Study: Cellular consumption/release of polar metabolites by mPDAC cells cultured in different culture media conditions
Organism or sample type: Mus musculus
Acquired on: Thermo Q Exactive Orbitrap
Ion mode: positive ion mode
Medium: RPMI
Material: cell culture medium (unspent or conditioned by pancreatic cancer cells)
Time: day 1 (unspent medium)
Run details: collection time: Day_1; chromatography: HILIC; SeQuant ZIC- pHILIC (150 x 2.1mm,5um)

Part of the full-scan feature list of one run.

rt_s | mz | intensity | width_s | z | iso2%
463 | 82.646 | 7.4e4 | 7 | - | -
463 | 81.562 | 7.3e4 | 10 | - | -
463 | 202.108 | 7.3e4 | 13 | - | -
463 | 119.962 | 7.1e4 | 10 | - | -
463 | 133.820 | 7.0e4 | 17 | - | -
463 | 115.018 | 6.0e4 | 8 | - | -
463 | 212.124 | 5.5e4 | 7 | - | -
463 | 78.099 | 5.3e4 | 14 | - | -
463 | 141.667 | 5.3e4 | 11 | - | -
463 | 74.253 | 5.2e4 | 12 | - | -
463 | 167.031 | 5.1e4 | 11 | - | -
464 | 232.119 | 6.4e5 | 13 | - | -
464 | 118.100 | 3.1e5 | 8 | - | -
464 | 214.108 | 2.9e5 | 17 | - | -
464 | 382.098 | 2.3e5 | 12 | - | -
464 | 128.071 | 2.1e5 | 14 | - | -
464 | 118.103 | 2.0e5 | 12 | - | -
464 | 335.111 | 1.6e5 | 7 | - | -
464 | 118.070 | 1.5e5 | 13 | - | -
464 | 204.107 | 1.4e5 | 10 | - | -
464 | 159.521 | 1.4e5 | 17 | - | -
464 | 424.009 | 1.2e5 | 11 | - | -
464 | 294.444 | 1.1e5 | 10 | - | -
464 | 668.305 | 1.1e5 | 10 | - | -
464 | 159.640 | 1.1e5 | 17 | - | -
464 | 188.499 | 1.0e5 | 10 | - | -
464 | 70.064 | 1.0e5 | 11 | - | -
464 | 205.905 | 1.0e5 | 10 | - | -
464 | 341.111 | 9.7e4 | 11 | - | -
464 | 116.004 | 8.8e4 | 10 | - | -
464 | 264.961 | 8.6e4 | 11 | - | -
464 | 301.110 | 8.3e4 | 19 | - | -
464 | 260.879 | 7.6e4 | 13 | - | -
464 | 541.360 | 7.3e4 | 11 | - | -
464 | 150.226 | 6.9e4 | 17 | - | -
464 | 103.912 | 5.3e4 | 8 | - | -
465 | 189.124 | 1.3e5 | 19 | - | -
465 | 322.088 | 1.2e5 | 12 | - | -
465 | 159.583 | 1.1e5 | 10 | - | -
465 | 232.648 | 9.6e4 | 16 | - | -
465 | 395.813 | 8.0e4 | 8 | - | -
465 | 116.012 | 7.5e4 | 12 | - | -
465 | 264.964 | 7.2e4 | 12 | - | -
465 | 360.180 | 7.2e4 | 14 | - | -
465 | 129.531 | 6.9e4 | 5 | - | -
465 | 129.529 | 6.9e4 | 5 | - | -
465 | 180.102 | 6.8e4 | 24 | - | -
465 | 106.000 | 6.2e4 | 10 | - | -
465 | 96.145 | 5.7e4 | 8 | - | -
466 | 304.121 | 2.1e5 | 13 | - | -
466 | 216.124 | 2.1e5 | 20 | - | -
466 | 200.129 | 8.1e4 | 5 | - | -
466 | 268.015 | 7.8e4 | 7 | - | -
466 | 464.083 | 7.1e4 | 11 | - | -
466 | 164.067 | 7.1e4 | 58 | - | -
466 | 115.618 | 6.6e4 | 11 | - | -
466 | 75.805 | 6.6e4 | 13 | - | -
468 | 281.132 | 2.2e5 | 12 | - | -
468 | 356.101 | 9.5e4 | 10 | - | -
468 | 310.238 | 7.1e4 | 10 | - | -
468 | 174.113 | 6.7e4 | 52 | - | -
469 | 300.244 | 1.6e5 | 17 | - | -
469 | 224.129 | 1.1e5 | 17 | - | -
469 | 356.373 | 7.6e4 | 8 | - | -
470 | 152.102 | 3.1e5 | 12 | - | -
470 | 84.064 | 1.2e5 | 18 | - | -
470 | 213.160 | 5.2e4 | 5 | - | -
471 | 175.072 | 3.1e5 | 11 | - | -
471 | 221.093 | 1.7e5 | 8 | - | -
471 | 168.946 | 5.4e4 | 6 | - | -
472 | 226.149 | 2.1e5 | 20 | - | -
472 | 139.018 | 1.5e5 | 30 | - | -
472 | 76.076 | 7.8e4 | 10 | - | -
473 | 132.067 | 2.4e5 | 12 | - | -
473 | 257.125 | 1.8e5 | 12 | - | -
473 | 134.081 | 1.6e5 | 69 | - | -
473 | 322.911 | 1.4e5 | 42 | - | -
473 | 98.071 | 1.0e5 | 7 | - | -
473 | 187.108 | 9.5e4 | 22 | - | -
475 | 142.134 | 2.8e5 | 45 | - | -
475 | 267.159 | 1.8e5 | 19 | - | -
476 | 245.125 | 3.2e5 | 20 | - | -
476 | 116.050 | 2.7e5 | 13 | - | -
476 | 116.092 | 2.1e5 | 10 | - | -
476 | 257.170 | 1.1e5 | 14 | - | -
477 | 185.093 | 3.9e5 | 17 | - | -
477 | 194.048 | 3.1e5 | 13 | - | -
477 | 165.105 | 2.3e5 | 7 | - | -
477 | 341.052 | 1.4e5 | 10 | - | -
477 | 116.024 | 1.3e5 | 5 | - | -
478 | 121.071 | 2.8e5 | 14 | - | -
478 | 453.406 | 2.5e5 | 17 | - | -
478 | 419.285 | 1.8e5 | 11 | - | -
478 | 192.272 | 1.8e5 | 18 | - | -
478 | 206.140 | 1.6e5 | 10 | - | -
478 | 146.713 | 1.6e5 | 20 | - | -
478 | 86.032 | 1.5e5 | 17 | - | -
478 | 463.782 | 1.4e5 | 11 | - | -
478 | 80.150 | 1.3e5 | 13 | - | -
478 | 464.369 | 1.2e5 | 12 | - | -
